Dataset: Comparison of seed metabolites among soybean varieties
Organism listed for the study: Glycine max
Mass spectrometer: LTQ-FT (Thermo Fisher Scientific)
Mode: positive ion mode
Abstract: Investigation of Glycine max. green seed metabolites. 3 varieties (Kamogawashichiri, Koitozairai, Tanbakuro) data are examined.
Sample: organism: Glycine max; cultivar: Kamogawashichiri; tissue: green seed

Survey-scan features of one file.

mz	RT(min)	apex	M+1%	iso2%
206.881	5.51	1.7e3	-	-
710.751	5.55	6.5e3	-	-
964.538	5.55	3.4e3	-	-
168.930	5.55	3.0e3	-	-
794.641	5.55	1.6e3	-	-
290.841	5.55	1.3e3	-	-
794.616	5.58	7.7e3	-	-
796.614	5.58	6.9e3	-	-
962.540	5.58	5.4e3	-	-
376.807	5.58	5.0e3	-	-
1142.663	5.58	3.0e3	-	-
710.636	5.58	2.2e3	-	-
290.854	5.58	1.7e3	-	-
460.768	5.62	7.0e3	-	-
712.652	5.62	6.2e3	-	-
878.578	5.62	4.7e3	-	-
292.845	5.62	4.2e3	-	-
290.851	5.62	3.6e3	-	-
206.883	5.62	1.5e3	-	-
206.886	5.65	8.3e3	-	-
626.693	5.65	7.8e3	-	-
567.835	5.65	6.7e3	-	-
735.757	5.65	3.6e3	-	-
206.889	5.65	2.0e3	-	-
380.031	5.80	2.8e3	-	-
1248.756	6.09	2.7e3	-	-
148.061	6.12	6.3e3	-	-
282.101	6.12	5.3e3	-	-
652.231	6.12	5.0e3	45	-
609.266	6.12	2.2e3	-	-
506.209	6.16	6.2e3	-	-
455.117	6.16	6.1e3	-	-
490.195	6.16	2.0e3	-	-
593.216	6.19	7.4e3	-	-
705.186	6.19	6.4e3	-	-
490.160	6.19	4.8e3	22	-
610.285	6.19	3.8e3	-	-
434.186	6.19	3.1e3	-	-
609.296	6.23	2.2e3	-	-
810.416	6.27	6.4e3	75	-
